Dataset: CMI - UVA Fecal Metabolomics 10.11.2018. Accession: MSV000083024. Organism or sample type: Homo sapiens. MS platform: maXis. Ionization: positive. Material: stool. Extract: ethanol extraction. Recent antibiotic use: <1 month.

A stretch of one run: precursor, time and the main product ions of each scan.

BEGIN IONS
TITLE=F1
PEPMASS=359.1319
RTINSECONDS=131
344.070 4
341.182 3
330.079 3
320.024 3
292.075 4
275.019 2
272.048 6
259.047 5
252.002 4
236.015 5
215.024 1
198.942 4
183.097 2
183.065 4
183.018 4
182.952 4
181.069 3
180.066 8
179.086 3
173.963 5
164.081 16
163.077 63
154.040 4
153.945 3
147.075 4
135.941 10
116.967 5
105.034 17
84.094 4
83.086 100
78.040 3
END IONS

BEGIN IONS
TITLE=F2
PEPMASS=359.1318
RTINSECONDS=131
312.077 2
311.039 3
309.020 3
301.066 3
295.061 2
293.042 2
291.067 3
280.001 2
258.916 2
255.040 3
233.951 3
221.035 2
203.988 3
198.123 3
198.084 3
188.986 2
187.966 2
180.063 7
170.027 2
164.083 5
163.076 54
155.945 2
155.061 2
152.961 2
139.062 2
138.986 2
135.940 2
106.041 2
105.034 12
101.988 2
93.057 2
85.097 2
84.090 2
84.070 2
83.085 100
76.086 3
END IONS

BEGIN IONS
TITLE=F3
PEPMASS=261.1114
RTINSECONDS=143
261.109 100
259.116 6
254.049 11
242.154 11
234.001 9
225.147 12
220.060 8
214.143 17
209.036 12
188.090 13
184.108 12
182.043 10
159.966 8
153.959 14
149.012 12
148.994 10
145.074 16
142.963 7
131.971 9
120.985 11
114.972 11
102.950 17
99.046 11
88.040 12
87.030 14
END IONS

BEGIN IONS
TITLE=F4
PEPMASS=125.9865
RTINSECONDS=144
115.027 7
111.995 6
109.063 5
109.032 7
105.038 12
93.023 6
84.959 100
END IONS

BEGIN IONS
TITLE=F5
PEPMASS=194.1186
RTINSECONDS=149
194.117 100
183.026 6
177.059 5
175.122 6
175.088 5
174.992 7
168.091 5
165.004 5
155.141 5
150.081 2
149.111 4
149.061 7
136.045 10
135.044 44
133.084 6
129.025 4
124.060 8
107.050 13
106.982 5
105.034 7
98.975 6
96.997 6
84.958 6
END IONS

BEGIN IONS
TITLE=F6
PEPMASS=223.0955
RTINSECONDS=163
223.095 100
216.966 4
207.140 4
204.136 7
191.076 4
189.108 4
189.056 5
187.099 7
184.886 4
183.144 4
183.101 5
179.004 6
171.992 4
170.061 6
163.112 4
163.076 6
149.095 6
143.070 4
141.089 5
136.109 8
135.043 4
135.009 4
134.100 4
133.102 4
129.012 5
124.994 5
121.099 5
121.068 4
120.079 4
104.039 3
101.067 5
97.051 4
95.085 6
93.055 4
89.061 4
74.977 4
END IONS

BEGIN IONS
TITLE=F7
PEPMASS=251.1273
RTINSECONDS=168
251.125 100
249.115 16
241.125 8
234.152 7
232.123 8
222.105 12
220.032 8
211.066 8
206.118 8
205.120 8
204.145 9
204.069 8
199.118 10
198.053 9
197.149 9
193.097 8
192.097 10
190.126 12
187.089 8
181.034 9
177.083 9
177.060 9
176.076 9
170.076 10
164.071 10
162.097 15
155.087 9
150.067 9
149.129 8
145.064 16
142.071 9
121.074 10
120.081 8
117.071 8
115.040 11
94.069 10
END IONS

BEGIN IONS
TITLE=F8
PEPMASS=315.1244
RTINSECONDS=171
313.220 7
313.174 3
298.173 2
296.185 3
281.094 2
268.134 2
252.197 2
249.119 2
234.297 2
230.112 2
224.069 2
216.130 2
191.110 2
167.157 4
157.103 2
153.139 4
153.067 2
151.078 3
150.064 9
149.060 100
140.047 2
137.821 2
137.048 2
132.079 3
131.053 2
126.088 2
121.083 7
120.081 24
116.063 2
113.099 2
109.065 2
105.034 44
97.029 3
95.084 2
86.097 2
84.078 3
END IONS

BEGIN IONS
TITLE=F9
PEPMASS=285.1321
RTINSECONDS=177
285.130 100
283.200 4
283.106 4
269.158 3
253.171 8
252.173 28
252.129 4
251.177 4
249.151 4
239.157 4
238.141 3
224.141 5
221.037 3
217.084 3
207.180 4
193.125 3
178.058 4
172.135 9
165.142 5
163.116 7
163.072 5
163.016 4
157.086 4
151.114 4
149.016 5
140.113 3
131.084 3
130.068 5
126.046 4
114.069 7
112.116 3
101.066 3
99.043 5
97.067 6
95.058 4
84.962 3
END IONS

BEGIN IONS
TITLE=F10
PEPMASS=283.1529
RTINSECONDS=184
283.153 100
281.151 9
264.171 9
246.119 11
241.085 11
235.182 10
233.045 8
231.129 10
219.170 10
219.016 9
199.027 10
197.013 10
194.074 10
189.066 9
181.102 9
165.895 13
165.077 8
164.081 10
163.113 11
153.094 9
153.011 10
149.027 9
148.052 11
145.105 12
141.032 8
133.101 15
132.071 9
127.115 9
125.098 17
123.040 12
121.065 15
112.086 9
85.064 15
83.048 8
81.068 14
81.033 14
END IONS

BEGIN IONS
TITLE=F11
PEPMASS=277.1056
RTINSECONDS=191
277.108 100
260.209 9
258.169 14
230.071 10
222.128 11
217.051 14
216.071 14
216.036 9
212.984 14
208.053 15
191.095 14
191.021 9
187.026 9
183.119 9
179.106 10
177.053 10
175.112 11
171.030 10
170.078 13
168.996 9
167.059 11
158.103 9
152.119 13
151.052 10
145.033 12
135.007 12
134.102 11
132.060 11
123.065 11
123.039 10
121.102 13
109.112 12
100.116 14
99.046 9
86.068 11
85.884 14
END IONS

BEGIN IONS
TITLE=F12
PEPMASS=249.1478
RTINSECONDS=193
249.144 100
240.032 19
229.075 17
226.163 22
219.072 20
218.122 17
217.163 19
215.059 15
215.023 20
207.103 14
206.111 24
206.081 17
201.088 28
189.127 19
189.095 18
179.020 14
177.095 27
173.051 17
169.078 18
165.138 13
157.097 16
155.106 18
138.031 21
130.994 17
127.076 14
123.076 13
122.056 16
118.945 20
113.062 15
112.995 17
98.977 17
95.085 19
93.067 17
84.957 17
82.062 14
81.072 17
END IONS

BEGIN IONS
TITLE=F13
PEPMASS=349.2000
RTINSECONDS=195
349.199 100
347.176 13
330.959 4
294.085 4
292.074 4
279.139 3
271.122 3
242.084 5
241.100 6
229.075 3
228.164 3
226.130 4
224.989 3
205.098 4
197.119 3
195.177 5
183.121 4
183.104 4
177.183 5
175.090 4
167.026 4
149.016 3
148.067 4
145.064 7
139.077 4
138.099 4
137.099 6
137.061 7
131.059 4
125.061 5
124.034 4
121.100 5
107.994 6
100.989 3
97.067 4
94.078 4
END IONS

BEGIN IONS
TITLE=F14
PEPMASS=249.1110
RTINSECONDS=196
249.110 100
247.073 2
241.072 2
238.997 2
233.113 2
232.090 2
221.075 2
220.111 3
217.094 3
217.078 3
208.002 2
205.120 1
203.093 2
197.024 2
195.035 2
192.103 1
183.032 1
181.130 3
175.078 2
172.992 1
163.043 1
155.112 2
151.041 1
146.057 3
136.094 2
134.093 3
128.972 1
125.033 1
120.082 1
112.025 4
111.077 3
105.035 3
92.060 4
81.069 2
81.058 2
79.020 3
END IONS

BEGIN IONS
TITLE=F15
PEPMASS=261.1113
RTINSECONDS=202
261.111 100
254.025 6
248.095 7
247.087 7
245.153 7
243.172 5
231.065 7
229.072 8
226.094 10
220.097 5
219.020 7
215.027 4
204.103 7
200.101 7
197.018 4
196.140 6
194.012 9
187.033 5
185.111 6
185.076 10
178.128 6
177.129 4
170.995 6
160.994 6
144.997 7
142.057 7
135.087 6
130.927 4
123.018 6
116.074 12
115.076 6
113.057 7
101.060 3
100.051 8
95.054 9
82.026 6
END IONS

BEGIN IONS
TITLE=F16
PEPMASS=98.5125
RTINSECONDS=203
96.011 100
87.004 31
77.998 20
END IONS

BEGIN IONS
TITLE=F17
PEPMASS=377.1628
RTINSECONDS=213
313.098 3
295.086 5
277.079 3
260.101 2
259.106 3
258.103 100
218.072 1
215.025 10
206.088 7
197.084 11
197.014 19
191.062 3
179.002 14
173.047 1
171.032 1
165.994 1
164.982 1
161.994 1
160.992 15
149.060 1
147.986 2
117.003 1
112.992 1
105.033 7
END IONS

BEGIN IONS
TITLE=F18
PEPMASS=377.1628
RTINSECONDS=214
375.141 1
313.090 1
295.087 6
277.077 2
260.932 1
259.108 6
258.934 1
258.103 100
258.042 3
237.043 1
218.074 2
215.024 10
209.070 3
206.088 9
197.085 11
197.013 14
191.060 3
180.002 1
179.002 15
177.068 1
173.052 2
171.031 1
160.992 17
155.039 1
154.072 1
149.059 2
147.984 2
145.073 2
117.002 1
115.007 1
105.034 6
77.038 1
END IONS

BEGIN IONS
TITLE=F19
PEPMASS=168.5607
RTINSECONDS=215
166.056 24
160.993 8
151.074 6
150.092 6
148.991 6
133.074 6
128.078 6
118.981 7
117.090 6
116.985 6
112.992 23
111.044 7
106.037 8
105.034 100
102.967 5
101.991 7
86.960 10
77.039 8
END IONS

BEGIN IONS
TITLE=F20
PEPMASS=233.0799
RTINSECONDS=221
233.080 100
231.051 3
222.116 7
217.144 11
217.079 4
216.920 4
216.162 5
213.081 8
205.111 4
199.048 3
197.010 8
194.769 1
193.001 4
190.098 3
177.012 4
175.030 5
173.100 4
172.952 3
169.022 5
167.067 2
158.096 6
157.122 4
153.089 3
151.082 5
144.990 4
134.099 4
132.045 2
125.102 4
120.080 4
119.048 3
107.085 3
105.031 4
95.016 3
81.068 4
79.058 4
END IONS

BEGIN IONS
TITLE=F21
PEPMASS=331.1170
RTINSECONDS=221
331.116 96
311.298 3
301.213 3
296.163 3
293.230 3
279.232 3
247.177 4
237.079 3
235.010 3
227.057 3
213.052 4
197.952 3
182.103 3
175.071 3
173.115 3
169.083 3
163.114 5
157.100 6
150.063 16
149.061 100
145.064 3
143.102 3
139.106 3
135.013 3
127.074 5
125.094 7
121.103 3
119.049 3
113.098 8
105.034 21
100.091 3
97.099 6
93.071 4
89.940 3
81.069 5
79.060 3
END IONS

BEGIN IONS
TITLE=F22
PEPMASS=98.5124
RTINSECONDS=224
96.010 100
89.010 7
87.002 26
82.996 10
81.034 10
76.018 16
END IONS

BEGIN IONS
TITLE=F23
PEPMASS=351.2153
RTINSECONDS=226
351.213 100
349.201 31
345.086 9
313.052 6
305.131 6
304.190 7
303.278 9
301.072 6
291.235 9
290.069 7
273.154 9
271.149 8
267.166 6
262.127 6
237.080 11
236.205 7
229.070 8
225.078 6
223.106 8
221.054 15
218.117 10
215.025 16
187.117 7
177.122 10
174.122 7
173.125 10
171.016 10
156.087 8
153.026 15
137.094 6
135.118 9
131.088 9
127.111 10
126.063 6
99.048 10
97.043 9
END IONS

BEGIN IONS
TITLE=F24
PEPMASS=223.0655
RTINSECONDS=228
223.068 100
216.980 12
213.034 13
211.066 34
210.017 20
209.013 90
208.034 61
208.002 22
207.032 67
206.152 23
202.090 13
201.054 42
199.990 13
199.082 22
197.003 16
193.100 31
192.003 15
191.004 43
182.950 26
180.976 24
178.964 20
176.989 37
175.980 11
163.030 53
154.819 22
146.058 17
142.995 24
139.925 11
135.046 27
133.014 18
130.983 27
130.035 28
116.977 20
105.030 24
91.052 27
END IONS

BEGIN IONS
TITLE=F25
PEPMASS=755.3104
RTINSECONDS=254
755.310 100
753.311 8
710.219 7
696.297 7
695.294 15
651.841 7
635.263 10
515.235 10
455.197 10
411.175 9
410.163 11
409.167 17
395.190 16
391.303 8
383.215 7
367.225 7
363.038 6
283.156 7
272.172 8
259.780 10
258.165 8
254.163 15
253.165 8
197.985 7
195.116 9
173.098 7
169.103 19
165.069 6
159.082 7
155.086 12
154.035 8
149.101 6
141.070 11
118.087 7
117.068 9
105.072 17
END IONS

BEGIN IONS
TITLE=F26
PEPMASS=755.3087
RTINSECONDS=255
755.307 100
753.501 7
712.103 6
695.301 14
635.265 18
576.248 8
575.250 11
524.461 6
515.228 10
502.140 5
500.970 5
477.137 7
465.293 6
455.206 13
442.096 7
409.166 8
395.193 8
394.160 6
347.055 8
341.161 6
334.782 6
305.076 8
255.151 7
253.158 18
237.076 8
233.989 6
205.175 6
195.120 10
143.068 16
142.077 8
131.089 10
123.082 8
105.034 5
96.054 7
95.049 6
91.053 10
END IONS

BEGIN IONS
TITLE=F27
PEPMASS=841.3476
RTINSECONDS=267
841.352 100
781.330 9
721.308 13
672.601 11
661.297 18
602.295 9
601.280 12
512.232 9
497.244 11
481.357 9
481.220 21
473.086 10
421.214 14
416.234 8
374.713 9
363.019 9
339.201 24
283.172 9
251.109 9
232.204 11
231.123 12
221.133 11
206.101 9
180.092 8
178.072 9
167.088 9
165.094 10
155.086 10
153.069 9
151.061 11
143.086 8
138.129 8
129.072 8
121.103 8
119.085 9
93.069 8
END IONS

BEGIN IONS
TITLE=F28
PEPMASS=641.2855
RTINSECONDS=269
641.292 100
639.406 4
639.321 4
516.039 3
471.192 6
462.028 3
453.189 14
430.387 3
421.154 3
353.108 3
301.097 5
283.092 5
282.277 3
277.099 3
263.079 26
245.070 38
236.134 3
230.147 3
229.041 3
228.129 6
227.130 31
227.059 32
217.098 4
209.051 18
191.037 5
190.116 3
189.113 6
171.104 5
171.035 6
157.096 6
154.028 3
153.089 4
153.022 3
149.103 4
125.096 13
97.103 8
END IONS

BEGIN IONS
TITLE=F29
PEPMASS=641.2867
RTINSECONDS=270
641.290 100
627.389 12
581.577 6
549.053 8
545.296 7
513.156 6
502.054 6
471.207 7
436.172 7
431.245 6
415.165 9
312.184 6
306.283 7
301.107 11
286.107 6
285.190 6
281.231 6
263.081 29
260.210 6
245.070 31
227.129 41
227.062 11
227.034 6
225.046 13
209.049 20
207.034 6
191.039 8
187.079 6
183.069 6
171.036 12
153.025 6
133.103 6
125.099 16
125.059 7
120.009 6
105.028 8
END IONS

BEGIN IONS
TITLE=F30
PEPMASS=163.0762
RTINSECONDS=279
163.075 72
154.985 4
125.963 3
107.087 8
106.041 7
105.034 100
80.947 12
77.038 10
END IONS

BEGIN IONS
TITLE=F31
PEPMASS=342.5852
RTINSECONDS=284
287.027 3
285.029 6
284.031 6
283.028 41
282.031 2
281.033 3
267.017 4
266.022 1
265.017 9
239.003 4
220.989 3
212.987 5
208.959 2
204.973 1
200.982 2
194.976 2
182.977 2
177.000 1
163.076 8
162.980 1
151.065 1
150.064 7
149.061 67
136.970 1
133.977 1
110.952 1
109.102 1
108.974 1
106.037 9
105.034 100
95.050 3
95.017 1
81.034 5
77.039 6
END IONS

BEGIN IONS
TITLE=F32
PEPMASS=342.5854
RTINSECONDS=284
325.258 1
317.012 2
287.023 3
286.031 2
285.030 7
284.027 2
283.028 38
281.029 4
269.018 2
267.021 6
266.015 1
265.021 8
263.020 2
239.000 3
227.005 1
224.987 1
220.993 2
212.986 3
196.953 1
195.947 2
195.011 1
194.980 2
182.973 1
176.997 1
163.075 8
153.997 3
150.064 7
149.061 78
132.976 2
110.952 1
106.037 7
105.034 100
95.089 1
95.051 1
81.032 1
77.038 4
END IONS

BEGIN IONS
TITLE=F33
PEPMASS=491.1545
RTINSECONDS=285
475.107 4
371.082 2
336.093 2
335.100 9
334.098 100
215.023 3
197.013 5
179.002 5
160.992 6
150.065 2
149.060 15
106.038 1
105.034 15
77.039 1
END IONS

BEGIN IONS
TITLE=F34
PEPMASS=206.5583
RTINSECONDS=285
204.057 6
198.012 2
197.011 19
195.041 3
186.052 6
184.075 3
184.003 2
179.974 5
179.002 19
160.993 19
153.995 1
149.984 2
149.060 2
147.982 5
131.951 2
122.101 2
119.000 3
109.100 4
106.037 5
105.034 100
95.051 7
84.958 2
78.044 6
77.038 8
END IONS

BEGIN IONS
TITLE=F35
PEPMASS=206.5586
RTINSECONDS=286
198.018 4
197.016 11
195.051 10
195.013 2
184.996 3
183.981 3
180.007 2
179.001 19
165.999 4
165.116 4
163.112 1
161.992 2
160.990 4
151.978 2
150.132 3
147.984 2
146.998 2
146.978 3
123.077 3
120.994 2
106.979 2
106.038 6
106.021 2
105.034 100
98.060 2
84.959 2
82.037 3
81.035 3
77.039 13
END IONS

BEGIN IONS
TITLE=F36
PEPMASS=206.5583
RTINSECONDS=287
204.053 6
200.986 3
197.997 3
197.013 21
196.121 4
195.048 5
194.973 3
193.966 3
191.151 4
187.094 3
186.111 5
186.030 4
181.960 7
181.086 4
170.998 3
169.990 4
164.960 5
161.991 3
160.995 12
150.967 3
147.981 3
144.977 3
140.173 4
138.048 7
132.963 2
114.057 3
114.039 3
106.039 15
105.034 100
94.959 3
93.068 2
83.061 5
77.028 6
END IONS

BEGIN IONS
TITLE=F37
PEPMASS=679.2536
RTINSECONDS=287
643.331 4
638.236 4
635.212 7
635.162 4
620.228 11
619.224 29
469.040 5
440.979 3
415.173 4
389.088 4
375.112 4
371.079 11
367.136 6
366.134 16
365.138 100
355.954 4
339.112 5
338.108 24
337.102 48
327.060 5
285.043 4
283.156 3
275.201 4
243.040 3
229.106 3
228.137 3
197.011 7
185.050 4
182.018 3
169.065 3
166.124 5
161.994 3
160.993 10
151.040 4
149.062 7
117.069 3
END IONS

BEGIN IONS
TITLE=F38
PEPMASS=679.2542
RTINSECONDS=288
677.192 4
676.388 3
660.376 3
620.229 7
619.221 18
590.211 4
470.058 3
468.181 3
389.097 4
381.133 3
371.095 3
367.146 8
366.141 25
365.220 4
365.138 100
363.706 3
340.089 3
338.110 8
337.106 59
329.002 4
323.122 4
311.123 3
287.111 3
243.116 3
228.900 3
215.027 5
197.015 3
164.981 3
160.989 5
151.030 3
149.133 3
149.060 13
145.103 6
129.071 4
106.036 3
105.035 4
END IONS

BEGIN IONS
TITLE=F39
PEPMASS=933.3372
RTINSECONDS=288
683.271 10
668.307 10
667.301 9
639.249 13
621.220 11
620.231 45
619.222 100
479.206 9
470.045 11
469.045 77
453.047 11
452.056 11
451.042 35
407.064 11
389.086 23
371.079 27
369.230 10
337.235 9
337.106 15
316.135 10
311.123 18
291.070 10
264.978 11
256.033 10
249.047 15
227.071 14
226.075 10
215.023 18
205.018 15
200.030 13
199.005 12
197.013 30
179.004 21
160.994 41
149.063 45
139.082 12
END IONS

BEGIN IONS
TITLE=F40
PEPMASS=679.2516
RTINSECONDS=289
677.380 7
677.032 3
644.329 3
637.533 3
620.215 3
619.221 17
575.397 3
550.250 4
494.343 4
469.044 6
445.989 3
440.278 3
394.170 4
391.061 4
372.084 7
366.143 41
365.194 3
365.136 100
358.150 3
343.027 5
338.114 12
337.106 68
307.116 3
267.054 8
258.234 3
251.056 4
215.022 7
201.130 4
177.000 3
163.109 3
160.995 7
155.077 3
151.076 4
149.063 5
138.060 4
131.000 3
END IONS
